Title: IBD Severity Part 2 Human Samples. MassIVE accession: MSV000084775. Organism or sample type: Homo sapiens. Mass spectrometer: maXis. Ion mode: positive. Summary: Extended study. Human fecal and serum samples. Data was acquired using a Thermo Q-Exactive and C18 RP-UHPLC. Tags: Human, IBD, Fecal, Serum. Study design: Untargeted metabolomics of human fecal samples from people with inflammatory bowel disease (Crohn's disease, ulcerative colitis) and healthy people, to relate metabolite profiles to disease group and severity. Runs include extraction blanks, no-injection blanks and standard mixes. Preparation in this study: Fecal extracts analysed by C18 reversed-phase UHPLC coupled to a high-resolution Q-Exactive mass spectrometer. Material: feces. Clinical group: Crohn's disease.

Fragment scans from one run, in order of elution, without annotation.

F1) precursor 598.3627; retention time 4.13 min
<m_z>166.0864 345.1814 346.1843 470.2661 471.2688 472.2711 595.3501 596.3526</m_z>
<rel>4 58 18 100 53 9 74 47</rel>

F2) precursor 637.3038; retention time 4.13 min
<m_z>180.1009 345.1552 346.1616 383.1301 384.1290 388.1305 389.1446 390.1464 401.1395 402.1411 403.1479 470.2420 471.2476 492.2430 508.2090 509.2147 510.2231 511.2249 512.2156 513.2152 514.2283 515.2333 595.3433 596.3585 617.3245 634.3021 635.2976 637.3006</m_z>
<rel>8 28 6 9 10 6 51 13 26 11 6 26 9 8 13 36 14 6 19 11 100 26 17 7 8 33 16 21</rel>

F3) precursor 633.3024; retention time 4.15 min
<m_z>180.1029 345.1808 383.1290 401.1413 402.1431 470.2658 506.2046 508.2123 509.2131 510.2183 526.2205 527.2242 595.3469 596.3537 617.3248 633.2972</m_z>
<rel>8 9 21 50 15 16 5 100 22 7 21 9 19 10 4 73</rel>

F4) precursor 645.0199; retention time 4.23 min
<m_z>133.0860 166.0892 181.1071 327.1250 341.1511 454.2436 470.2296 490.2654 500.2515 502.2525 503.2578 518.2386 522.2709 525.3063 591.3184 594.3301 607.2838 609.3406 610.3448 621.0035 624.3273 625.3282 626.3227 627.3308 642.3703 643.2677 643.3415 645.0162</m_z>
<rel>29 27 32 22 42 25 48 23 36 100 36 32 36 22 39 28 22 66 50 35 26 36 23 74 33 36 23 48</rel>

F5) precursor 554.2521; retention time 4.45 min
<m_z>148.0052 166.0888 171.0643 180.1062 207.0905 235.1005 237.1182 243.1131 283.0413 329.1476 364.7665 377.1452 378.1465 518.2279 525.2860 536.2382 537.2363 538.2264 551.2858 552.2891 554.2449</m_z>
<rel>3 4 3 4 6 3 4 2 2 3 3 3 3 3 3 11 3 3 2 3 100</rel>

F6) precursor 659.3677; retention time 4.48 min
<m_z>83.0869 155.0736 184.0954 206.0822 207.0848 273.1632 303.1698 308.1255 315.1390 317.1456 349.1356 359.1579 377.1712 378.1687 433.1939 466.2357 471.2355 484.2469 485.2353 500.2368 502.2566 503.2540 518.2403 519.2350 584.2771 591.3105 592.3188 609.3187</m_z>
<rel>8 8 9 14 9 10 19 8 8 9 9 13 38 8 12 17 9 33 6 13 100 36 12 21 7 16 8 25</rel>

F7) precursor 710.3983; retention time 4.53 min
<m_z>166.0857 180.1039 207.0933 293.1362 303.1704 383.1689 415.2179 418.1447 458.1899 459.2133 460.2242 465.2686 511.2628 524.2780 570.2850 583.3038 583.3480 584.2980 585.2384 585.3091 586.3090 587.3126 588.3295 671.2980 707.3679 708.3755 708.4376 710.3906</m_z>
<rel>5 11 4 6 6 4 4 5 6 14 10 4 5 5 4 4 4 6 5 19 7 7 5 4 9 36 13 100</rel>

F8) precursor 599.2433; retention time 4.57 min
<m_z>171.0696 172.0751 173.0625 180.0826 180.0995 192.0814 207.0913 208.0965 235.0989 362.1390 377.1528 379.1433 383.1234 405.1569 407.1602 470.2630 471.2694 536.1558 596.3585</m_z>
<rel>8 4 8 5 5 10 100 15 8 5 14 5 6 19 10 5 9 6 11</rel>

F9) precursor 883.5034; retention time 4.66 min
<m_z>99.0445 141.0533 155.0696 159.0674 177.0550 180.1021 205.1042 398.1873 413.0946 440.1913 490.3554 589.3084 591.3260 592.3182 593.3278 633.3359 724.2816 737.7798 756.4053 758.4099 759.4181 760.4076 761.4376 879.4685 880.4634 881.4053 881.4807 883.4946</m_z>
<rel>4 5 6 4 4 9 4 4 4 5 4 6 12 10 9 5 4 4 5 13 4 5 5 7 4 6 28 100</rel>

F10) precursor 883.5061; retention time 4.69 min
<m_z>95.0505 99.0446 177.0548 180.1056 205.1044 249.1307 283.0943 413.2086 454.2307 466.2330 468.2515 477.1858 531.2296 551.2076 591.3207 594.3350 595.3483 632.3249 633.3364 634.3385 686.3568 757.3888 758.4219 759.4257 760.4272 761.4139 881.4738 883.4946</m_z>
<rel>6 7 5 5 5 5 5 10 8 7 5 5 5 8 12 7 5 5 14 8 5 8 6 9 9 5 53 100</rel>

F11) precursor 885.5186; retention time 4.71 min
<m_z>155.0733 293.1825 343.1661 343.2408 460.2119 468.2506 574.2521 579.3303 589.2934 591.3123 592.2654 592.3185 593.3344 633.3193 756.4430 758.4109 759.4211 760.4230 761.4357 792.6580 881.4703 882.4895 883.3979 883.4938 885.5113</m_z>
<rel>4 2 5 2 2 6 2 2 2 2 2 3 4 4 2 2 2 14 6 2 6 7 2 37 100</rel>

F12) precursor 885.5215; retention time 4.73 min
<m_z>180.1038 261.1170 305.1873 343.1715 405.1548 423.1690 424.1828 468.2470 591.3166 593.3362 594.3342 595.3510 633.3379 750.3370 757.3992 759.4264 760.4291 761.4169 762.3464 827.2303 881.4806 882.3591 882.4827 883.3472 883.4996 885.5117</m_z>
<rel>4 3 3 3 9 12 4 10 8 11 4 3 9 3 5 7 14 3 3 3 5 4 9 3 42 100</rel>

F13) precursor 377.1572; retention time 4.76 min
<m_z>165.0715 166.0744 180.0831 190.0651 192.0808 193.0850 207.0918 208.0946 241.0773 258.1015 259.0883 341.1734</m_z>
<rel>9 5 6 5 100 16 38 8 9 18 14 7</rel>

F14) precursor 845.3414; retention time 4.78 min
<m_z>171.0671 192.0802 207.0926 208.0950 235.0989 377.1527 378.1563 379.1491 405.1576 406.1601 407.1557 423.1703 424.1724 425.1670 426.1695</m_z>
<rel>9 8 62 9 17 32 7 10 59 16 15 100 23 29 9</rel>

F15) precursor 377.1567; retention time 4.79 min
<m_z>107.0886 151.1461 165.0708 166.0645 186.1398 190.0650 191.0739 192.0809 193.0851 207.0917 208.0984 241.0726 242.0846 258.1009 259.0811 259.1043 276.8853 282.1012 294.0701 298.1226 341.1736</m_z>
<rel>6 4 8 5 5 14 6 100 14 49 8 4 7 26 10 8 4 5 5 6 5</rel>

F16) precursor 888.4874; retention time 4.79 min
<m_z>207.0919 235.0952 377.1548 378.1663 405.1584 406.1608 407.1643 423.1685 424.1731 425.1679 426.1670 430.2986 453.1472 467.1319 488.3015 488.3480 504.2789 885.5141</m_z>
<rel>30 8 19 6 44 6 12 100 24 30 11 6 4 6 5 4 8 5</rel>

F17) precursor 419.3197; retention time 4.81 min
<m_z>171.0680 180.0807 190.0648 192.0788 205.0756 206.0835 207.0919 208.0940</m_z>
<rel>10 21 7 14 6 18 100 5</rel>

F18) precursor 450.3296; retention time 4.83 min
<m_z>95.0841 109.1022 133.0995 135.1176 159.1148 161.1327 168.0792 176.0606 178.0656 194.0736 195.0914 196.0746 205.0755 206.0574 208.0637 215.1458 215.1792 221.1300 223.0873 224.0901 227.1798 241.1924 251.0908 253.1971 321.2592 339.2652 414.3042 450.3307</m_z>
<rel>6 12 9 8 11 13 7 5 6 12 19 44 20 9 14 7 8 10 100 18 6 8 23 10 16 14 8 15</rel>

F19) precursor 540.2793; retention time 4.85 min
<m_z>162.1126 163.1189 180.1021 373.2009 379.1708 479.2046 481.1981 502.2301 520.2390 538.2511</m_z>
<rel>100 7 9 4 5 4 8 7 7 51</rel>

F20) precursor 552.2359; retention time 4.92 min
<m_z>81.0696 107.0877 147.1170 201.1648 215.1820 331.0504 357.2806 395.2222 396.2272 413.2386 414.2450 415.2495 431.2467 432.2527 432.2980 449.2578 450.2573 453.1901 493.1901 494.2002 495.1960 511.2031 512.2114 513.1978 529.2131 530.2200 547.2283 549.3701</m_z>
<rel>5 6 5 5 6 5 6 60 14 100 26 5 32 11 5 23 6 4 50 18 7 64 13 5 71 11 10 5</rel>

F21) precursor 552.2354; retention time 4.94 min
<m_z>109.1002 121.1001 133.0900 201.1619 254.9808 303.1290 321.1807 349.0634 395.2230 396.2287 413.2358 414.2401 415.2379 429.2320 431.2488 432.2495 449.2536 450.2569 493.1944 494.2017 495.2010 511.2034 512.2095 529.2142 530.2179 531.2158 547.2311 549.3820</m_z>
<rel>7 7 5 10 7 5 5 6 67 8 100 26 8 6 41 10 10 10 48 18 6 71 29 40 16 7 11 10</rel>

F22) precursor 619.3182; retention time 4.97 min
<m_z>393.9677 413.9748 415.9762 455.9867 464.2197 465.2201 475.9915 477.9902 540.0057 541.0084 558.0175 602.0261</m_z>
<rel>12 10 9 11 6 6 18 40 100 9 25 4</rel>

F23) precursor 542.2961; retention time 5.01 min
<m_z>85.0272 103.0413 147.1198 162.1125 163.1167 165.0885 171.0675 207.0920 208.0949 225.1047 231.0327 235.1007 323.1351 419.2165 473.3347 483.2209</m_z>
<rel>4 4 4 100 11 4 7 12 9 5 4 14 5 6 6 6</rel>

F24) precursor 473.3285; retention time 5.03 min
<m_z>107.0846 123.1164 135.1175 142.9381 161.1326 162.1307 165.0524 175.1109 177.1317 189.1638 273.2221 274.2329 304.1844 313.0727 325.1777 414.3364 454.2933 455.2894 471.3069 473.3253</m_z>
<rel>7 5 6 15 6 5 6 6 6 6 7 6 7 6 5 11 12 6 7 100</rel>

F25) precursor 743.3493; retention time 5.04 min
<m_z>180.1019 181.1034 196.0952 207.0915 223.0838 235.0980 251.0924 303.1684 305.1843 375.1361 376.1430 393.1505 403.1439 404.1385 405.1395 406.1436 421.1517 422.1619 423.1514 439.1612 440.1673 441.1649 442.1642</m_z>
<rel>100 8 5 22 10 16 5 12 6 20 5 9 26 5 10 5 23 16 8 27 11 5 6</rel>

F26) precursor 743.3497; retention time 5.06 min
<m_z>180.1019 181.1051 207.0925 235.0992 303.1714 305.1839 375.1367 377.1372 393.1510 403.1426 404.1511 421.1524 422.1582 439.1653 441.1615</m_z>
<rel>100 11 32 16 8 6 10 8 7 16 6 20 7 12 6</rel>

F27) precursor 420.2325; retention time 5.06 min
<m_z>130.0648 166.0857 180.0816 192.0801 206.0830 207.0920 208.0939 258.0328 260.0357 286.0265 287.0311 288.0259 295.1446 296.1460 318.0510 376.0534</m_z>
<rel>5 10 12 9 5 45 5 25 5 100 11 17 48 8 13 7</rel>

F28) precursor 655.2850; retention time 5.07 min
<m_z>109.1007 130.0512 133.0850 180.1013 207.0873 218.1191 236.1263 289.1616 302.1614 303.1748 325.1499 326.6550 331.1297 361.2089 383.6789 437.2312 527.3047 578.2559 595.1978 622.0200 655.2769</m_z>
<rel>6 5 6 5 5 8 16 6 5 5 7 7 7 5 6 5 5 5 5 5 100</rel>

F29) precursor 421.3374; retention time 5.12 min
<m_z>105.0678 107.0848 108.0805 130.0643 131.0683 145.1017 147.1164 150.0919 168.0999 180.0799 180.1021 192.0739 206.0821 207.0905 213.1670 255.2078 258.0302 286.0293 288.0207 318.0567 385.3098</m_z>
<rel>4 4 8 100 9 4 4 6 22 13 10 6 7 56 5 5 10 33 6 6 8</rel>

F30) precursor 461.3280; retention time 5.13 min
<m_z>107.0876 124.0741 130.0641 145.0993 207.0914 242.0785 301.1475 461.3223</m_z>
<rel>5 3 5 4 7 4 3 100</rel>

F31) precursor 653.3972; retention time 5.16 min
<m_z>176.1086 180.1027 218.1198 236.1283 237.1319 301.1568 355.1256 361.2100 362.2164 595.3500 651.3916</m_z>
<rel>4 5 7 100 18 4 4 26 16 5 4</rel>

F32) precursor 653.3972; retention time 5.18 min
<m_z>126.0907 134.0997 218.1187 234.1133 236.1282 237.1323 238.1097 238.1259 361.2127 362.2120 532.2282</m_z>
<rel>8 6 4 10 100 13 4 5 43 12 4</rel>

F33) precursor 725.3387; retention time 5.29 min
<m_z>124.0765 180.1019 181.1038 192.0783 207.0904 235.0957 303.1710 304.1736 313.1532 377.1537 379.1526 405.1550 407.1609 423.1688 424.1733 425.1686</m_z>
<rel>7 100 17 10 30 7 70 15 5 15 6 8 9 23 7 8</rel>

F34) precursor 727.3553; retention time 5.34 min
<m_z>180.1017 181.1049 192.0810 207.0916 235.1006 305.1877 377.1536 405.1577 423.1693 424.1716 425.1665</m_z>
<rel>100 8 5 23 4 10 15 10 29 7 9</rel>

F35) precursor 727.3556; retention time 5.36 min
<m_z>180.1019 181.1069 192.0807 207.0918 235.0987 305.1861 377.1532 379.1506 405.1588 423.1679 424.1728 425.1673</m_z>
<rel>100 9 7 28 8 7 14 5 15 20 6 7</rel>

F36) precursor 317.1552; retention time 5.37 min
<m_z>120.0815 124.0767 132.9794 133.1015 138.0898 180.1022 181.1050 198.0747 206.0487 217.1607 222.0402 224.0589 226.0352 240.0526 242.0726 254.0743 283.2464 292.1514 313.1212</m_z>
<rel>6 7 6 6 8 100 15 5 29 5 17 26 5 14 8 8 5 5 8</rel>

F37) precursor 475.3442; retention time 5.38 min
<m_z>95.0874 107.0840 109.0989 119.0833 165.0986 215.1808 217.1239 219.1319 233.0798 235.1174 239.1095 303.0937 303.1764 315.2339 316.2790 365.1496 395.2231 396.2291 413.2336 414.2383 431.2466 432.2459 449.2579 450.2625 454.2886 467.2638 472.3054 473.3228</m_z>
<rel>9 13 10 10 14 12 11 10 14 8 11 10 10 8 11 8 36 8 84 14 95 28 100 11 10 24 42 44</rel>

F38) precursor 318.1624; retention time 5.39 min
<m_z>124.0773 180.1017 181.1053 204.0328 206.0488 224.0588 240.0519 242.0692</m_z>
<rel>5 100 8 5 24 20 4 27</rel>

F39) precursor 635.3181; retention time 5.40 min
<m_z>180.1014 331.1343 332.1328 335.1445 343.1352 347.1311 349.1437 350.1455 361.1402 365.1363 367.1534 368.1582 369.1609 379.1523 385.1461 386.1455 403.1519 455.2026 456.2177 457.2139 466.2349 508.2166 510.2315 511.2357 512.2383 528.2265 633.2818 635.3124</m_z>
<rel>27 37 7 6 9 10 60 15 7 9 100 16 5 4 15 4 11 5 41 7 5 8 52 22 6 7 8 41</rel>

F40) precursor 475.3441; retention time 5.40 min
<m_z>173.1333 177.0911 180.1019 207.1319 220.1305 241.1518 280.2593 320.1580 353.1289 367.1507 395.2283 397.2737 413.2375 414.2775 415.2128 431.2425 432.2559 449.2527 450.2644 454.3008 455.3215 467.2635 472.3036 473.1427 473.3103 475.3371</m_z>
<rel>5 5 20 5 5 5 5 5 6 5 5 15 28 6 5 23 5 35 8 6 5 10 100 6 69 69</rel>

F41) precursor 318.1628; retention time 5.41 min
<m_z>137.0597 138.0888 180.1015 181.1052 206.0482 224.0599 242.0705 243.0748</m_z>
<rel>11 4 100 16 30 28 22 5</rel>

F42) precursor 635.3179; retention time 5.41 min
<m_z>120.0795 146.0597 147.0628 180.1030 236.1624 259.1467 275.1420 282.1175 295.1648 331.1322 332.1379 343.1303 349.1420 350.1464 367.1540 368.1587 369.1591 380.1566 385.1409 386.1486 456.2184 457.2231 466.2333 510.2297 511.2307 633.2997 635.3148</m_z>
<rel>6 14 5 25 4 10 5 7 6 35 6 4 80 9 100 17 4 4 23 7 41 14 5 71 20 10 44</rel>

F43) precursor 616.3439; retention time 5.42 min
<m_z>180.1017 202.0828 305.1862 313.1518 315.1682 316.1706 325.1539 327.1680 328.1724</m_z>
<rel>18 16 5 8 100 11 5 40 5</rel>

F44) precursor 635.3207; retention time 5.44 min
<m_z>86.0964 146.0599 147.0625 168.1393 170.1549 180.1015 198.1477 231.1485 259.1427 275.1401 282.1133 295.1636 299.1404 321.1431 331.1338 332.1389 343.1998 349.1425 367.1541 368.1582 385.1381 440.2144 456.2190 510.2210 511.2253 613.3066 633.2922 635.3123</m_z>
<rel>15 47 8 10 9 15 9 28 54 14 9 9 7 9 31 9 8 49 100 19 14 19 26 52 20 8 9 18</rel>

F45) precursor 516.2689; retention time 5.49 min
<m_z>429.2339 430.2383 447.2405 448.2513 463.2813 465.2522 466.2595</m_z>
<rel>26 7 32 8 4 100 25</rel>

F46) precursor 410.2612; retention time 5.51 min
<m_z>93.0671 130.0621 131.1147 133.0996 149.0934 159.1118 241.1937 249.1395 271.2253 281.1962 327.2701 348.2910 355.2632 390.1697 408.2474</m_z>
<rel>52 36 41 43 46 60 36 45 100 40 41 50 40 40 37</rel>

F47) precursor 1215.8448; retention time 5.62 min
<m_z>821.5234 823.5391 824.5428 825.5411 1215.8313</m_z>
<rel>8 100 45 15 10</rel>

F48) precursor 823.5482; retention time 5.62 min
<m_z>357.2755 358.2805 381.3123 382.3206 395.2221 399.3241 413.2325 415.2438 417.3377 429.2308 431.2493 432.2514 437.2621 447.2501 448.2473 449.2570 450.2690 465.2470 467.2694 626.8773 753.3472 774.4005 787.5227 805.5312 806.5286 807.5307 821.5216 823.5392</m_z>
<rel>5 3 5 2 2 3 4 2 4 7 14 2 6 12 3 9 2 5 6 2 2 2 3 17 10 4 17 100</rel>

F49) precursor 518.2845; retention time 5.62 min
<m_z>395.2250 396.2305 413.2368 414.2363 415.2453 431.2463 432.2525 447.2423 449.2560 450.2580 451.2633 467.2690 468.2716 477.2499 495.2639</m_z>
<rel>19 4 71 15 4 100 26 5 77 18 7 46 11 5 10</rel>

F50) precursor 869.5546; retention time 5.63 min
<m_z>437.2663 473.2454 475.2322 805.5237 821.5220 822.5251 823.5403 824.5436 825.5534</m_z>
<rel>7 8 7 6 8 6 100 65 13</rel>

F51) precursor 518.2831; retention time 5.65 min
<m_z>395.2263 411.2249 412.2223 413.2361 414.2406 414.2738 415.2448 429.2333 430.2345 431.2470 432.2495 447.2415 448.2450 449.2586 450.2602 465.2522 466.2536 467.2649 468.2625 495.2594 515.3363 515.3748</m_z>
<rel>11 7 4 30 13 5 5 59 19 57 17 98 21 50 13 100 31 24 11 6 6 5</rel>
